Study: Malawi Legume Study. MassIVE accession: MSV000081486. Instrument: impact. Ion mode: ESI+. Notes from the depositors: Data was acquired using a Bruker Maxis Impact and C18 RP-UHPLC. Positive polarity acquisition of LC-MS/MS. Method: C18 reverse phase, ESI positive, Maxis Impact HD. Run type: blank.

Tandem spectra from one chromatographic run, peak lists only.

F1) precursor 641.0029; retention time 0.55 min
> 20 %: [602.0189 640.9987]
5–20 %: [231.9590 331.9448 352.0273 356.9645 384.8168 399.9617 458.9679 514.9895 537.9793 539.9420 540.0066 542.0037 562.0117 568.7989 582.0135 601.8812 603.0165 604.0473 622.0093 637.9906]

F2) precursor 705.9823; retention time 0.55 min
> 20 %: [602.0225 644.0112 705.9855]
5–20 %: [84.9575 540.0135 643.9420 645.0127 685.9913]
≤ 5 %: [228.9774 271.9229 294.9368 332.9286 374.9736 393.8137 477.9414 486.7304 499.9868 519.9660 527.5532 569.0726 582.0255 603.0234]

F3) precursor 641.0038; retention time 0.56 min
> 20 %: [602.0154 640.9988]
5–20 %: [185.9476 287.9535 455.9859 540.0070 582.0401 601.9586 603.0469]
≤ 5 %: [188.9760 204.9835 225.9602 226.9556 247.9020 286.2304 288.0949 339.3880 521.9871 536.4884 538.0121 550.6377 618.9857]

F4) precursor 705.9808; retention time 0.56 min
> 20 %: [602.0240 644.0085 645.0129 705.9752]
5–20 %: [84.9550 88.1131 305.0479 516.9743 582.0008 602.9899 622.0428 645.4220 646.0384 682.8461]
≤ 5 %: [83.0200 226.9812 330.9442 519.7657 596.7710 598.9666 602.2037 608.0467]

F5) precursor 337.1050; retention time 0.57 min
> 20 %: [337.1090]
5–20 %: [115.8465 134.9250 169.9348 180.9806 189.0071 252.9153 254.9434 292.8996 312.2024 315.8407 335.1217]

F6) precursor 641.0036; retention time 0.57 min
> 20 %: [602.0197 641.0051]
5–20 %: [603.0237]
≤ 5 %: [212.9930 226.9165 248.9007 286.9418 290.9305 316.9514 356.1116 416.4968 438.9643 455.9675 455.9919 518.0235 523.0071 542.0126 582.0211 583.0224 601.9152 622.0258 637.9565]

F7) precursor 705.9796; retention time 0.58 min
> 20 %: [644.0115 645.0117 705.9767]
5–20 %: [111.0998 162.9643 173.9396 492.8457 602.0219 622.0308 646.0070 685.9731]
≤ 5 %: [87.0585 273.9877 311.9209 328.9516 377.0111 453.9883 518.0162 555.7436 576.8019 636.7552 646.7928]

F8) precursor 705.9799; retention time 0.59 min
> 20 %: [602.0206 644.0114 705.9873]
5–20 %: [455.9774 540.0187 594.5852 623.0533 645.0115 681.9879]
≤ 5 %: [83.0212 84.9590 120.9738 186.9494 245.9334 275.9366 435.9764 521.9944 582.0197 611.3890 621.9819 644.9187 646.0374]

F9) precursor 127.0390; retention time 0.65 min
> 20 %: [84.9585 127.0379]
5–20 %: [85.9604 102.9678]
≤ 5 %: [82.0652 102.9512 114.0245 120.9726]

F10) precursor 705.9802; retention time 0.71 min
> 20 %: [644.0128 705.9810]
5–20 %: [581.9891 602.0173 622.0266 645.0120]
≤ 5 %: [102.9731 189.9620 240.9718 312.1702 370.9732 391.9660 435.4092 455.9105 518.0026 521.8729 573.3114 595.9677 629.7199 637.9892 659.4738 685.9734]

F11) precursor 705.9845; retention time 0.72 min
> 20 %: [644.0114 705.9829]
5–20 %: [352.0202 396.4602 602.0211 622.0377 645.0192 646.0168 685.9846]
≤ 5 %: [172.9527 195.9092 212.9185 239.9423 342.2078 475.9967 500.1139 561.8889 582.0162 588.6564 593.9490 641.0043 641.5135]

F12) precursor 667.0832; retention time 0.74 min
> 20 %: [622.0291 623.0282]
5–20 %: [247.9284 285.9530 289.9473 331.9598 344.6941 455.9782 475.9882 540.0069 602.0218]
≤ 5 %: [106.9064 180.9736 235.0435 311.9442 395.9616 413.9632 415.9795 445.3615 558.0115 583.0253 602.9931]

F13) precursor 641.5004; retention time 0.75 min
> 20 %: [602.0230 641.5081]
5–20 %: [110.9813 181.9628 228.9822 282.9323 288.9888 338.6713 349.0061 374.9740 393.9663 518.0084 539.2344 539.6495 540.0155 562.0082 563.0281 582.0056 603.0200 630.9976 633.3456 637.9535]

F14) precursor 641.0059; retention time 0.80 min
> 20 %: [602.0225 641.0037]
5–20 %: [298.9624 308.9889 311.9400 317.9930 393.9682 395.9646 456.9769 460.0110 501.9895 518.0293 542.0002 543.0095 577.8389 579.9702 582.0094 603.0273 637.9836]
≤ 5 %: [382.7713 458.0164 604.0056]

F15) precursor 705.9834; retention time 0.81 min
> 20 %: [602.0231 644.0099 705.9814]
5–20 %: [86.9079 310.9350 397.7199 457.9822 517.9969 582.0324 622.0221 640.7258 645.0131 657.9851 685.9807]
≤ 5 %: [84.0768 139.0123 454.8275 464.9082 477.9916 547.1331 641.0012 649.6033]

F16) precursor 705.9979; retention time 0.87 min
> 20 %: [644.0128 645.0123]
5–20 %: [177.0078 254.9279 371.9730 582.0118 602.0203 622.0351 646.0165]
≤ 5 %: [166.9576 228.9689 242.9820 247.9279 248.9291 369.9501 372.8980 454.9925 588.4113 603.0453 617.9703 627.8493 639.0053]

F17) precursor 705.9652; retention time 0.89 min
> 20 %: [644.0086]
5–20 %: [602.0222 622.0368 645.0127 685.9752]
≤ 5 %: [115.0433 174.9434 221.9289 336.8825 371.9832 411.9903 517.9967 582.0315 603.0116 641.0248 643.9144 644.1851 644.8929 645.1266 645.9034 650.5163 686.9971]

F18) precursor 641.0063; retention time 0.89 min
> 20 %: [602.0211 640.9980]
5–20 %: [164.9844 206.9699 243.9142 248.9795 269.9442 288.9325 311.9485 352.9494 371.9632 373.9680 398.9492 452.0059 455.9890 456.9936 518.0052 540.0101 603.0247 619.9719 633.3024 637.9823]

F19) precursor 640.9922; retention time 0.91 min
> 20 %: [373.9572 518.0073 540.0126 542.0137 562.0071 582.0012 602.0173]
5–20 %: [147.9490 246.9194 247.9358 351.9597 352.0262 393.9706 446.9533 519.9918 521.9760 538.7756 563.0143 589.3260 597.9706 599.9853 638.0002]

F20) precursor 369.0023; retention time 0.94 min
> 20 %: [121.0986 127.1120 176.9553 208.9609 210.9211 265.9471 268.9284 291.9879 303.2801 337.1920 339.2177 348.0044 348.7209 349.0149 349.0724 349.9568 350.0113 350.8730 357.2354 358.0124 360.0020]

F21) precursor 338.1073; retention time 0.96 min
> 20 %: [187.9200 194.1044 215.0228 220.9516 221.1134 247.9234 252.9905 291.1626 338.1100]
5–20 %: [203.8528 222.9446 242.9221 294.9117 295.0380 318.9807 333.9558 334.1427]

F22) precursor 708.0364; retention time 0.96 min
> 20 %: [602.0178 645.0117 705.9826]
5–20 %: [112.9976 215.0041 226.9355 248.9843 371.9604 393.9702 399.0048 490.1476 542.0071 582.0168 602.9720 603.0228 617.9776 622.0152 646.9205 657.9774 660.9361 685.9759 687.9964]

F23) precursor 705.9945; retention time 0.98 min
> 20 %: [602.0237 644.0068]
5–20 %: [88.1130 391.9722 405.0537 443.8393 542.0061 582.0076 601.8753 614.1493 622.0277 627.9119 641.0242 645.0174 685.9590 703.9878]
≤ 5 %: [230.9215 467.9252 477.9947 502.9182 557.9459 643.8755]

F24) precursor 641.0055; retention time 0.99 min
> 20 %: [602.0248 641.0022]
5–20 %: [183.9519 246.9214 518.0013 540.0020 543.0012 562.0151 562.5803 601.9496 603.0248 619.9701 637.9848]
≤ 5 %: [172.9643 205.9567 333.9059 337.0271 435.9808 455.9860 541.9940 598.7725 617.9700]

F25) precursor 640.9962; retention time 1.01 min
> 20 %: [352.9417 602.0223 603.0200]
5–20 %: [144.0030 229.0281 232.9153 311.9455 313.9915 329.0000 331.2149 344.8948 351.9563 371.9732 393.9708 397.9812 432.3705 517.9547 517.9868 521.9940 562.0055 582.0226 636.0400]

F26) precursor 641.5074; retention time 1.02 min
> 20 %: [602.0249 641.5085]
5–20 %: [269.9362 270.0188 311.9367 357.9963 373.9622 389.9863 393.9233 395.9680 397.9625 452.8466 455.9793 459.9829 479.9985 519.9913 539.9975 561.9974 582.0132 597.9485 603.0273 637.9791]

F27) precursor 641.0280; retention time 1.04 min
> 20 %: [602.0190]
5–20 %: [144.0050 186.9610 246.9214 247.9453 269.9354 271.9644 272.9358 309.9040 329.8892 331.9542 337.9995 373.9527 431.9462 518.0058 540.0043 542.0021 562.0225 583.0131 599.9313 622.0294 637.9188]

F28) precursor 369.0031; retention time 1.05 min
> 20 %: [95.0848 120.9791 145.1064 151.0122 172.9519 189.9623 210.9646 243.9498 245.9782 246.9698 247.9288 287.7241 287.9419 299.1835 328.7230 340.3703 348.7849 348.9151 349.0029 350.0007 357.2408 358.0089]

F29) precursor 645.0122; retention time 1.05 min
> 20 %: [602.0212 641.5136 645.0106]
5–20 %: [146.9719 186.9652 200.9749 248.9167 328.9892 346.8814 418.2366 422.9779 531.6581 581.9523 601.1639 602.9551 603.0378 628.5978 629.7148 637.9838 640.9880 642.0023 643.4810]

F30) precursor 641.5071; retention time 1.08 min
> 20 %: [562.0099 602.0258 603.0289]
5–20 %: [246.9223 290.0085 349.0096 376.9412 393.9709 433.9827 463.6690 467.9452 498.0013 501.9837 520.0010 522.0006 540.9251 542.0073 582.0118 583.0764 601.9512 637.9751 641.5032]

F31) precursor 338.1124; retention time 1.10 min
> 20 %: [162.9252 184.0051 197.0159 205.0140 271.0561 304.8983 313.2060 331.2177 332.2145 334.1852 338.1120]

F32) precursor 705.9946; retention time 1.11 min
> 20 %: [644.0152 705.9851]
5–20 %: [582.0355 583.0131 602.0203 622.0236 645.0063]
≤ 5 %: [111.0423 173.0117 254.9185 266.9869 270.9198 394.0303 471.9355 513.2230 548.9700 570.4147 575.9583 581.9402 643.5738 646.0136 685.9815]

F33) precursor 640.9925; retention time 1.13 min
> 20 %: [602.0232]
5–20 %: [189.9726 245.9349 247.9087 254.9282 272.9362 288.9276 311.9492 316.3514 371.9670 431.8151 455.9880 478.0000 542.0087 561.8931 582.0175 591.0571 591.4417 601.9479 602.9810 603.0293 622.0234]

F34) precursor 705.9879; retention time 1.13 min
> 20 %: [602.0267 644.0097 705.9843]
5–20 %: [88.1108 205.9499 391.8431 399.2095 538.0161 544.9295 603.9734 622.0225 643.9218 645.0167 646.0198]
≤ 5 %: [84.9611 185.9555 402.4211 427.4162 470.0007 603.0240 609.9722 703.9832]

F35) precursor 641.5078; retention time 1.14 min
> 20 %: [290.9246 373.9709 393.9684 518.0122 581.9930 599.9571 602.0250 603.0288 641.5036]
5–20 %: [123.0124 232.9953 262.9295 455.9317 455.9577 455.9890 476.9750 540.0326 543.9058 597.7816 597.9552 636.5089 639.4370]

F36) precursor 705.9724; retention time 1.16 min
> 20 %: [644.0078 705.9789]
5–20 %: [88.1128 248.9046 282.9874 419.0209 455.9951 457.9172 489.1178 517.9968 521.9883 522.0143 582.0064 602.0214 622.0209 645.0197]
≤ 5 %: [84.9630 136.9212 247.9116 393.9739 456.0426 646.0024]

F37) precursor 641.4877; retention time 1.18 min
> 20 %: [518.0063 582.0076 602.0238]
5–20 %: [139.9895 247.9363 248.9161 285.9865 287.9344 306.9780 373.9697 393.9654 435.9843 455.9812 479.9777 495.9179 538.0020 542.0155 562.0015 603.0116 617.9794 630.8586 637.9909]

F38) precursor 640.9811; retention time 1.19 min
> 20 %: [562.0050 602.0201 616.9440]
5–20 %: [185.8053 212.9145 221.9325 227.9318 234.9061 248.9863 251.9590 311.9543 404.8097 410.9288 436.0044 518.0026 519.9958 523.0725 540.0017 541.9983 597.9560 603.0388 637.8645]

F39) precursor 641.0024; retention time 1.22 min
> 20 %: [641.0037]
5–20 %: [540.0060 602.0217 603.0195]
≤ 5 %: [164.9556 167.9392 192.9632 210.9225 245.9360 274.9300 288.9284 338.0075 351.9623 368.9578 393.9711 412.1997 435.9738 479.9963 517.9981 542.0156 582.0187 637.9783]

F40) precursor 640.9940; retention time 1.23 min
> 20 %: [602.0255 641.0035]
5–20 %: [124.0017 247.9773 282.9027 283.0086 288.9893 454.8433 455.9938 517.9846 518.0153 521.9963 538.0084 540.0024 562.0079 582.0137 603.0222 617.9648 622.0341]
≤ 5 %: [204.9657 439.1231 465.2432]

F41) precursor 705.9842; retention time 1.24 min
> 20 %: [644.0106 705.9780]
5–20 %: [393.9687 582.0168 602.0227 640.9843 645.0162]
≤ 5 %: [185.9472 376.9469 407.0315 435.9811 539.9979 586.1414 592.7510 603.0339 622.0359 622.7385 639.2885 643.7259 644.4877 677.6447 685.9880]

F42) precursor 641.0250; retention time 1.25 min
> 20 %: [541.9993 602.0225 603.0251]
5–20 %: [183.9459 246.9219 248.9744 287.9646 360.9693 393.9834 424.8901 477.9958 489.1099 518.0095 519.0102 521.9913 540.0122 562.0115 601.8853 630.4617 630.9717 637.9695 638.9748]

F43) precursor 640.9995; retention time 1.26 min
> 20 %: [602.0159 641.0039]
5–20 %: [208.9258 393.9699 435.9850 582.0158 603.0350 637.9734]
≤ 5 %: [185.9523 190.9577 199.9821 288.9307 308.9997 316.9520 353.9693 442.8163 501.0070 517.9986 538.0201 540.0175 573.7424 617.9675]

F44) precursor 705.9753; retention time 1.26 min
> 20 %: [602.0209 644.0082 705.9832]
5–20 %: [228.9464 287.9702 582.0146 622.0266 645.0139 685.9685]
≤ 5 %: [168.0038 202.9817 269.9991 285.9490 341.7984 412.9562 576.3018 598.9637 642.0145 643.8120 644.9337 646.0359 648.8327]

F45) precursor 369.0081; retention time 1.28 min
> 20 %: [81.0668 193.9561 208.9740 225.9615 233.9312 247.9346 250.9449 251.9628 258.9782 289.9293 296.8660 317.6641 341.2301 341.3517 342.8174 343.6809 348.0073 348.7104 353.9942 357.9987 363.2361 367.2913]

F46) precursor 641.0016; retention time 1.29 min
> 20 %: [602.0195 641.0029]
5–20 %: [183.0185 263.9391 285.9474 292.9929 295.0920 306.1915 308.9877 339.2084 517.9991 521.9984 538.0095 540.0030 541.9871 544.0706 562.0202 582.0035 582.0490 603.0186 621.9949 623.0074]

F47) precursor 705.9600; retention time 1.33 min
> 20 %: [644.0103]
5–20 %: [602.0209 643.9404 645.0081]
≤ 5 %: [86.0974 88.1128 209.9742 289.9500 297.9160 320.9721 344.0331 392.0193 397.4566 411.9274 435.9785 621.9653 624.4277 643.8443 659.9620 669.7930 677.9769 685.9653]

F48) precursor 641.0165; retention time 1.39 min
> 20 %: [518.0106 602.0237 603.0240]
5–20 %: [168.0044 183.9556 186.9588 247.9304 250.9379 263.9291 271.9369 288.9460 311.9484 329.9598 337.1028 350.9455 353.9518 373.9615 388.9102 398.9595 455.9863 532.9493 582.0250]

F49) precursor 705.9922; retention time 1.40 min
> 20 %: [602.0172 644.0128]
5–20 %: [131.0000 145.0197 146.9803 170.9686 362.0022 376.8553 453.9850 455.9714 456.9825 542.0058 582.0085 601.9031 601.9664 603.0245 622.0363 638.0125 645.0113 648.5567 677.9934 685.9850]

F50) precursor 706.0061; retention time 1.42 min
> 20 %: [644.0115]
5–20 %: [221.9273 285.9516 478.0151 517.9965 581.8672 581.9958 602.0418 622.0373 645.0064 685.9782 700.0995]
≤ 5 %: [332.8737 398.0811 445.8426 448.2910 455.9962 477.5327 512.8881 641.0016 646.0105 649.9772]

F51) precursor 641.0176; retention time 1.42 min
> 20 %: [602.0283 641.0087]
5–20 %: [274.9237 276.9535 287.9477 290.9308 371.0233 393.9630 482.9937 539.9959 562.0155 582.0205 601.9574 603.0198 622.0336 624.7902]
≤ 5 %: [224.9111 313.9460 517.9955 531.7654 597.9690 600.9608]

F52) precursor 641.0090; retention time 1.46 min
> 20 %: [602.0202 641.0008]
5–20 %: [125.9920 207.9563 246.9188 248.9759 254.9288 258.0798 352.0198 373.9679 436.9803 517.9962 520.0034 537.9581 541.9943 562.0044 581.9620 582.0146 603.0353 617.9802 618.9860 637.9780]

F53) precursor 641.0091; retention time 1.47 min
> 20 %: [602.0172 641.0026]
5–20 %: [204.9746 229.9216 270.1368 290.9229 329.9638 334.0071 380.9345 393.9888 409.9801 436.9920 479.9957 492.3920 522.0090 538.0045 579.8712 582.0096 603.0320 630.9764 637.0818 637.9739]

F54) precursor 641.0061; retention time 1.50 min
> 20 %: [602.0201 640.9999]
5–20 %: [167.9390 267.9420 345.6984 380.0481 413.9746 455.9857 562.0049 582.0150 601.8843 603.0147 618.9825]
≤ 5 %: [125.9903 225.9288 245.9335 276.9836 481.9884 538.0026 557.9290 562.0382 604.0255]

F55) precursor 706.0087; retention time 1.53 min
> 20 %: [602.0228 644.0073]
5–20 %: [83.0596 148.9991 212.9191 221.9380 252.9493 392.9938 395.0415 413.9974 414.9579 451.9318 468.9844 497.8172 518.0035 524.7896 603.0300 622.0382 645.0088 646.0154 677.9736 685.9688]

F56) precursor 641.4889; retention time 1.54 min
> 20 %: [602.0237]
5–20 %: [164.0026 228.9855 232.9411 265.9991 287.9560 292.9193 309.9519 373.9674 456.0048 473.9936 502.0105 518.0027 531.9409 540.0104 542.0062 562.0052 582.0033 601.7274 601.9631 603.0378 639.9592]

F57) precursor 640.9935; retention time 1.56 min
> 20 %: [602.0197 640.9978]
5–20 %: [83.0206 186.9634 228.9128 270.9249 329.0063 363.0223 367.8568 413.9290 438.3320 460.9706 517.9293 519.9812 542.0053 562.0149 582.0128 617.9822 622.0230 630.9913 636.9991 637.9756]

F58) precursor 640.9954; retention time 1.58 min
> 20 %: [602.0199 641.0048]
5–20 %: [541.9948 582.0099]
≤ 5 %: [245.9382 267.9507 290.9308 311.9490 317.9744 331.9668 393.9674 414.9744 435.9743 439.9673 457.1581 518.0052 519.9925 521.9962 538.0206 562.0018 603.0218 620.9292]

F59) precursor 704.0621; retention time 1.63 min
> 20 %: [602.0265 644.0161 645.0138]
5–20 %: [370.0117 520.0059 582.0165 603.0345 641.4878 643.8784 643.9279 697.9938]
≤ 5 %: [84.9584 214.9193 266.9471 303.9294 429.1284 475.9797 477.9905 617.9919 641.1083 645.9893 685.1601]

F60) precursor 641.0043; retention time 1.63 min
> 20 %: [602.0219 641.0027]
5–20 %: [94.9861 185.9506 193.9588 212.9143 270.9201 289.0233 329.9652 371.9668 397.9734 433.9662 475.9870 481.9700 520.0054 539.9980 564.9245 601.2786 602.9792 603.0197 631.0054 638.9694]

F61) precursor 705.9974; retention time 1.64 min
> 20 %: [644.0110]
5–20 %: [517.9940 602.0339 622.0315 641.0082 643.9274 645.0163]
≤ 5 %: [191.9604 230.9317 261.8954 338.2394 353.9638 393.9697 402.0181 406.0369 440.4489 488.1548 501.1107 504.7551 599.8893 607.0616 644.2828]

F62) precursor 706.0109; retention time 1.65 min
> 20 %: [602.0197 644.0076 645.0096]
5–20 %: [622.0161]
≤ 5 %: [84.9611 391.9464 403.1886 405.2287 413.9965 415.9744 481.9834 499.9948 521.9874 523.9212 558.0278 603.0283 637.9689 643.8977 647.0168 662.6592 685.9779 689.9888]

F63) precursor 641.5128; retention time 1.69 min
> 20 %: [246.9208 286.9423 477.9872 497.9954 522.0001 581.9651 582.0121 602.0237 605.0845 641.5126]
5–20 %: [254.9349 270.9854 307.9067 345.0146 373.9631 518.0120 538.0043 549.7260 602.7855 603.0051 617.9577 622.0389]
